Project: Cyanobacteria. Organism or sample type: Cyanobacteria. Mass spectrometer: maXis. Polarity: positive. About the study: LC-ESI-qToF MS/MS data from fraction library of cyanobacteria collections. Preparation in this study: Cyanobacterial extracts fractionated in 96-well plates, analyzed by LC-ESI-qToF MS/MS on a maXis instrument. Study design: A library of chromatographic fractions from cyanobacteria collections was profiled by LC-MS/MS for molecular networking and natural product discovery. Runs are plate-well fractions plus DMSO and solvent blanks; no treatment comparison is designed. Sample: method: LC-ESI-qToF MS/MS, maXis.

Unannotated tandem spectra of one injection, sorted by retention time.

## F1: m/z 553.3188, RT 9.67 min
peak_mz, Abundance
99.0425, 89
146.0969, 96
174.8801, 89
226.9703, 85
254.0145, 85
254.2937, 77
293.9661, 98
318.0928, 83
325.1553, 96
333.1919, 77
338.1759, 81
351.1723, 94
352.8972, 98
363.8404, 77
385.1727, 85
387.1514, 77
414.3032, 87
421.3156, 81
454.2822, 74
465.2135, 83
468.3477, 100
495.5616, 91
509.4792, 91
509.8746, 98
517.2794, 77
529.3839, 81
536.0067, 89
543.3802, 81
543.9602, 87
550.6260, 83
550.8648, 83
551.3519, 96
551.4520, 87
551.6267, 77

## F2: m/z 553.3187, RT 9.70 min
peak_mz, Abundance
173.1606, 36
214.1688, 30
282.8648, 37
285.2931, 30
285.8379, 31
297.3225, 30
307.1856, 28
311.2939, 34
313.2737, 36
341.1795, 38
352.8220, 33
358.2706, 32
377.2313, 35
417.2205, 38
434.4170, 33
436.2272, 45
437.2711, 32
453.2901, 28
457.7624, 30
471.9980, 41
508.5448, 36
509.5735, 30
513.3718, 38
540.9058, 37
542.3832, 34
543.3852, 35
550.6284, 89
551.3293, 100
551.6350, 29

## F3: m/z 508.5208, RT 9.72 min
peak_mz, Abundance
102.1018, 49
123.1179, 40
184.8877, 39
210.1141, 43
226.9545, 35
256.2172, 45
256.2984, 39
267.1649, 37
284.2916, 32
284.3328, 41
285.3018, 39
298.6796, 58
344.9983, 38
351.2544, 39
354.3792, 38
367.2265, 44
371.1646, 100
373.1687, 40
373.2149, 55
442.3166, 40
460.1627, 41
460.1969, 39
462.1732, 34
465.0763, 38
465.4025, 39
475.2853, 37
492.8632, 50
493.5482, 47
503.8177, 36
505.2794, 46

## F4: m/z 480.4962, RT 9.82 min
peak_mz, Abundance
107.9688, 64
109.0280, 61
174.1309, 58
190.0316, 74
209.1834, 52
216.9122, 64
223.0957, 81
242.9268, 52
256.2968, 62
269.1429, 65
270.3194, 59
279.1178, 62
295.8935, 86
298.9582, 72
303.2087, 54
329.2480, 75
337.1813, 57
377.7031, 55
415.2597, 65
441.3330, 57
442.3607, 46
458.2012, 54
478.5388, 100

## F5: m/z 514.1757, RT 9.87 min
peak_mz, Abundance
136.0726, 39
144.0783, 9
153.0763, 7
182.0810, 14
214.9914, 22
215.8402, 8
215.9973, 18
216.9891, 29
217.9973, 23
219.0000, 8
219.1387, 7
221.1501, 83
222.1581, 24
224.1365, 8
226.9493, 20
234.1441, 18
236.0084, 8
242.9275, 10
246.9873, 18
256.0222, 7
256.1049, 7
259.9875, 64
261.8660, 8
261.9872, 63
314.0734, 100
315.0788, 13
316.0709, 79
317.0710, 16
333.2258, 13
334.2333, 16
335.2354, 16
414.1561, 12
510.5518, 15
510.8476, 11
511.5505, 12
512.2349, 27

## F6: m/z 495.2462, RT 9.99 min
peak_mz, Abundance
158.9625, 31
169.0839, 16
184.8847, 16
217.8595, 17
226.9514, 100
227.9527, 14
240.2663, 16
270.3148, 25
275.3380, 16
277.1405, 17
288.9225, 16
293.2052, 17
303.0003, 17
309.8626, 17
349.2390, 15
360.3274, 15
362.9283, 73
366.3379, 18
389.1306, 15
409.7785, 16
445.6702, 15
448.3334, 15
453.2852, 15
463.3990, 16
464.9510, 18
475.3269, 15
475.3604, 15
483.8430, 15
492.5474, 41
493.5562, 28

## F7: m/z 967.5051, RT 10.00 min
peak_mz, Abundance
144.9900, 4
226.9539, 5
228.9467, 4
238.1181, 4
289.9229, 3
348.0611, 4
361.0817, 5
363.2024, 4
371.1679, 3
373.1104, 3
402.4000, 4
413.2905, 3
416.3586, 4
420.8086, 4
431.9231, 3
451.3691, 4
461.4776, 4
475.3148, 4
477.3169, 3
492.9065, 4
494.2610, 4
494.5683, 100
495.3021, 39
495.5687, 17
496.3025, 12
530.9362, 3
537.4073, 4
647.8391, 3
692.9102, 4
694.4721, 5
710.8133, 4
757.6926, 4
895.2858, 5
917.8076, 4
921.2955, 4
960.6104, 3

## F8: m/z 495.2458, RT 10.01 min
peak_mz, Abundance
90.9730, 17
101.0565, 20
129.0498, 17
137.1296, 15
177.1129, 16
177.1711, 16
214.9697, 16
226.9505, 100
242.2905, 18
248.1394, 16
277.1797, 16
288.9221, 17
294.9416, 25
299.0638, 16
356.9072, 16
360.3289, 16
362.9226, 27
362.9704, 20
378.8434, 17
396.4219, 17
396.8697, 20
407.4085, 17
420.8731, 15
430.9344, 17
446.1106, 23
447.0526, 16
447.1536, 17
453.5556, 18
458.8429, 16
460.2805, 20
478.7779, 16
491.7972, 17
492.5453, 42
493.3430, 17
493.4402, 18

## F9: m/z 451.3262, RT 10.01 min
peak_mz, Abundance
180.0967, 63
184.8979, 54
205.1157, 54
216.9202, 58
224.9146, 48
240.1055, 58
261.0197, 44
305.1755, 49
314.8455, 43
381.2937, 39
409.1576, 46
413.2681, 100
414.2572, 54
414.3139, 49
449.1925, 70
449.2853, 44

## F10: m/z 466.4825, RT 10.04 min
peak_mz, Abundance
107.8794, 77
113.1317, 67
133.0840, 81
172.0566, 100
173.0682, 88
197.0539, 77
199.1517, 68
214.2582, 61
226.9550, 88
240.2718, 63
242.2825, 63
254.1339, 75
301.1732, 91
329.2393, 67
330.8914, 88
362.9359, 70
371.1854, 58
384.1640, 77
399.2077, 79
412.1978, 61
420.2972, 75
442.1555, 67
446.3708, 82
463.2006, 70
463.7825, 91
464.3118, 68
464.5078, 63

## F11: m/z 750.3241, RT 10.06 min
peak_mz, Abundance
263.1275, 2
413.2722, 2
503.6109, 2
521.2119, 3
631.4210, 3
653.3220, 4
693.3462, 8
694.3539, 6
695.3624, 5
709.3801, 100
710.0114, 2
710.3815, 65
711.3801, 64
712.3815, 27
713.3894, 5
747.8419, 3

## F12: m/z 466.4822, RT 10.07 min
peak_mz, Abundance
128.0007, 64
158.9695, 64
171.0432, 100
172.0491, 66
181.0833, 91
195.0815, 93
195.1371, 79
221.1456, 93
226.9487, 70
242.2845, 63
264.9245, 84
270.1224, 84
307.1640, 63
330.0890, 82
353.1937, 73
355.2104, 73
373.8523, 66
394.3015, 79
415.3235, 64
424.8099, 88
442.3154, 73
452.4083, 66
460.1657, 63
463.1801, 73
463.2786, 77

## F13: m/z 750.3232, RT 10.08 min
peak_mz, Abundance
655.3178, 3
693.3502, 6
695.3421, 3
709.3788, 100
710.3849, 45
711.3827, 47
712.3846, 16

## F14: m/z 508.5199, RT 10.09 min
peak_mz, Abundance
59.9295, 29
184.8892, 26
185.1394, 36
187.8051, 34
221.1507, 67
226.9563, 32
239.9306, 29
245.1151, 36
256.2629, 100
256.2970, 33
257.2821, 47
259.9874, 39
263.7701, 28
284.2945, 75
285.2997, 29
292.9195, 30
293.1545, 32
307.9045, 26
308.8981, 30
311.1640, 32
314.0727, 70
314.6982, 32
351.2319, 32
434.8899, 30
439.1509, 59
441.3502, 29
443.2837, 28
446.8605, 35
461.1662, 26
461.7048, 28
478.5487, 35
489.9691, 28
492.5273, 30
506.5652, 72

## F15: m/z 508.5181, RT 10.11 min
peak_mz, Abundance
134.1566, 44
210.1170, 56
215.7882, 43
220.9460, 40
221.1513, 51
239.9615, 42
256.2694, 69
256.3071, 40
257.2609, 46
264.1679, 40
269.2441, 46
271.3248, 39
284.2933, 100
285.3000, 43
286.2991, 54
310.2381, 48
314.0745, 57
371.1662, 42
372.1661, 42
372.2169, 45
373.1111, 46
396.7563, 45
414.1575, 39
436.1942, 46
438.2289, 40
439.1520, 97
440.1681, 47
442.9781, 40
466.1004, 44
474.3791, 43
476.2928, 52
481.8238, 40
484.3781, 41
505.5434, 46
506.5757, 95

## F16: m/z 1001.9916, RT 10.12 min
peak_mz, Abundance
90.9752, 9
158.9625, 14
181.1163, 8
221.1531, 9
226.9539, 17
294.9564, 8
323.0703, 9
353.9036, 8
388.8723, 10
418.8766, 10
430.8948, 8
445.8685, 10
456.8293, 11
466.5348, 13
467.5395, 15
468.7958, 8
480.5579, 7
490.0311, 8
491.9182, 8
494.5698, 100
495.3080, 8
495.5686, 35
495.8497, 8
496.5619, 18
499.9081, 7
508.5764, 12
516.2545, 8
519.3636, 10
768.3854, 11
787.4780, 7
904.8036, 9
928.2503, 8
944.6555, 10
955.9428, 8
998.6974, 9
999.7354, 8

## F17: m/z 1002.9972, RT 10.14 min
peak_mz, Abundance
127.1514, 6
158.9644, 6
217.0529, 7
226.9514, 15
243.9358, 5
295.3358, 6
306.8963, 6
318.8706, 5
430.9153, 6
456.8476, 9
463.1813, 5
466.5326, 10
467.5385, 10
477.8483, 5
481.1032, 6
488.8775, 6
494.5649, 100
495.1346, 6
495.2945, 8
495.5702, 34
496.5642, 10
496.7363, 9
497.3164, 6
508.5794, 14
509.5826, 6
522.5792, 6
524.8137, 8
530.7262, 6
532.2263, 6
592.8193, 9
725.4150, 6
732.7764, 7
825.7653, 7
868.6703, 6
914.7732, 7
938.3295, 6

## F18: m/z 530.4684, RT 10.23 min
peak_mz, Abundance
97.1011, 39
99.0838, 44
133.0842, 38
158.9694, 42
206.8665, 38
226.9515, 100
237.1208, 77
257.7571, 29
270.1647, 30
306.8987, 36
314.2844, 37
323.0370, 30
330.1647, 30
350.2171, 31
361.7999, 30
362.9212, 28
363.9454, 28
375.2769, 33
396.8460, 28
419.8695, 31
451.7732, 34
453.4243, 28
463.1712, 29
463.8010, 33
465.2377, 32
485.0861, 28
496.3178, 38
496.8055, 36
503.6953, 29
527.3854, 30
527.4562, 28
527.5229, 34
527.8219, 38
528.2685, 35
528.3340, 30
528.5529, 49

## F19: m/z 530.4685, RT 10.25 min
peak_mz, Abundance
158.9572, 24
180.0432, 23
210.1218, 33
215.0396, 26
218.1087, 23
226.9536, 100
237.1513, 26
243.9193, 23
262.9230, 34
325.1647, 30
335.1694, 22
347.3737, 25
347.7819, 27
348.8106, 27
350.2057, 28
352.9107, 23
360.8691, 22
362.9267, 41
377.7749, 24
401.3059, 22
425.0226, 26
432.9276, 25
460.3784, 22
461.4679, 21
465.1343, 24
465.2245, 35
487.1610, 23
488.1497, 28
498.9053, 21
515.7758, 25
521.3450, 31
526.2317, 21
528.5685, 35

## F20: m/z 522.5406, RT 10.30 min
peak_mz, Abundance
137.0919, 26
174.9948, 28
183.1050, 43
184.8907, 33
199.1017, 27
214.1617, 30
226.9515, 26
227.9469, 24
242.2867, 24
252.8742, 28
270.2751, 27
292.2744, 33
320.8593, 25
321.8604, 26
351.1776, 24
360.2486, 25
368.9498, 29
369.8448, 29
386.8475, 30
387.2508, 30
388.8383, 79
400.2176, 28
414.3857, 25
451.3786, 29
453.1904, 23
464.5284, 33
474.9352, 28
475.4384, 25
481.2661, 23
489.8076, 35
503.5152, 25
503.7251, 25
505.3879, 29
519.5461, 25
520.2676, 33
520.5803, 100

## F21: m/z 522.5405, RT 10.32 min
peak_mz, Abundance
166.0591, 20
183.0917, 23
184.8894, 44
185.8919, 19
199.1038, 21
199.1347, 22
226.9577, 20
252.8790, 19
253.0625, 21
262.1295, 19
266.1300, 20
270.3113, 40
320.8688, 36
357.1622, 18
362.9305, 18
381.3100, 28
385.2187, 18
388.8640, 24
393.3525, 18
449.2844, 19
456.8345, 41
457.8493, 19
464.5181, 50
486.8529, 18
488.2930, 31
488.8376, 20
489.2655, 35
490.2661, 21
494.2043, 25
519.3787, 19
520.3842, 20
520.4495, 20
520.5825, 100

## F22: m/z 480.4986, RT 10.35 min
peak_mz, Abundance
107.9679, 66
155.0118, 65
177.0167, 66
183.0643, 62
209.1989, 55
226.1298, 63
226.9595, 58
228.2354, 68
242.2863, 69
256.3011, 60
258.2769, 57
281.3118, 66
300.2680, 58
310.8702, 62
325.2136, 80
335.2992, 68
343.1387, 57
343.7767, 62
362.2903, 74
364.2170, 80
367.2463, 55
371.1655, 65
414.2593, 62
444.3114, 55
446.7854, 58
448.3262, 55
449.7515, 69
450.7860, 100
460.9062, 77
464.5361, 58
476.4837, 71
477.4703, 83

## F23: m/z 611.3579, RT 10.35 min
peak_mz, Abundance
123.0948, 50
144.1874, 70
200.9505, 100
211.1029, 59
214.9920, 59
226.9474, 45
270.8671, 54
272.1984, 74
282.3262, 50
336.8496, 61
359.2524, 57
362.9235, 54
404.9161, 81
463.2802, 62
478.8584, 54
479.0935, 51
494.3534, 51
498.8988, 59
510.3180, 73
530.5155, 50
568.8317, 59
603.9811, 55
608.3130, 65
609.2350, 64

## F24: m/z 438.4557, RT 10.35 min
peak_mz, Abundance
183.0993, 47
185.0161, 53
203.1019, 49
214.2558, 63
215.2606, 46
221.1439, 40
242.2863, 45
251.1408, 46
278.9238, 59
301.1652, 48
321.1793, 55
321.8669, 43
371.1672, 100
386.3929, 57
421.3529, 61
422.0885, 43
433.9284, 46
436.7060, 43

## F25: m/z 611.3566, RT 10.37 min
peak_mz, Abundance
130.1701, 57
184.8885, 48
200.9554, 48
207.0970, 46
219.0841, 42
224.9996, 62
226.9500, 89
243.9413, 56
249.1135, 49
251.1214, 45
263.1311, 58
271.0794, 54
272.1847, 56
282.3052, 41
283.2704, 52
301.7109, 58
307.1441, 60
336.9251, 52
362.9154, 43
371.1801, 48
374.8658, 47
404.9392, 43
456.3028, 46
472.8902, 100
490.8720, 52
530.5198, 68
536.5864, 46
551.6767, 62
569.4092, 62
576.8748, 45
582.4084, 51
597.3762, 55
607.5257, 59
608.4040, 42
608.9146, 59
609.0798, 74

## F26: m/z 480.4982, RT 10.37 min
peak_mz, Abundance
93.9902, 44
161.1056, 64
173.0044, 42
184.8912, 59
188.0978, 48
220.9466, 49
226.9505, 37
243.2904, 37
254.2784, 100
256.2941, 40
315.1471, 48
317.2879, 41
344.1118, 45
371.1570, 49
417.3098, 44
446.4270, 44
477.2519, 46
478.2958, 74

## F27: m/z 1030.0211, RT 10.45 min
peak_mz, Abundance
226.9555, 21
282.9635, 8
286.9508, 9
322.7141, 9
353.1155, 8
404.4244, 8
415.3137, 9
430.9166, 15
453.2152, 8
482.7820, 8
493.3796, 7
494.5643, 100
495.5688, 66
497.5911, 7
498.5797, 7
508.5445, 8
508.5869, 9
519.1152, 11
522.5984, 43
523.5950, 15
524.5871, 7
526.4014, 9
536.5700, 8
566.8696, 8
610.8777, 7
616.1567, 7
623.1163, 9
770.8533, 8
895.7936, 9
913.2812, 7
927.8379, 9
935.5945, 8
947.7158, 7
981.6775, 10
986.7217, 7
1027.6431, 12

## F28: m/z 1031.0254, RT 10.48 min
peak_mz, Abundance
158.9627, 7
226.9529, 10
242.9223, 7
256.2603, 7
309.6618, 6
316.1704, 9
341.0344, 5
362.9239, 11
420.8845, 5
423.2311, 7
436.9193, 5
485.3788, 7
493.0681, 5
494.5645, 100
495.5699, 61
496.5651, 10
508.3631, 7
515.1877, 7
518.5582, 6
522.5964, 37
523.5897, 18
524.6159, 7
578.8629, 7
645.4178, 6
709.9090, 5
714.5718, 5
744.8286, 5
762.7869, 7
877.3557, 6
895.2407, 5
896.7060, 11
896.8073, 5
899.7536, 6
960.5697, 5
1016.5109, 6
1028.7218, 5

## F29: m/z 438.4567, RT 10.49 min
peak_mz, Abundance
158.9610, 46
166.1098, 43
181.0851, 55
183.1006, 43
186.2201, 52
193.1175, 43
198.8730, 43
214.2560, 92
221.1541, 37
242.2785, 74
253.8613, 43
264.9553, 42
265.1983, 39
277.2214, 98
284.2933, 39
288.9120, 45
302.1813, 47
306.3013, 47
371.1633, 100
372.1701, 60
391.1167, 45
433.1782, 40

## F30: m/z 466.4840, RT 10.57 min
peak_mz, Abundance
162.9097, 31
176.0758, 32
184.8913, 35
226.9476, 100
227.9564, 34
228.9610, 47
235.1357, 34
254.1463, 29
332.8257, 40
423.3579, 29
427.2730, 38
430.2893, 36
461.7621, 29
462.9217, 29
463.7741, 31
464.2906, 36
464.3469, 41
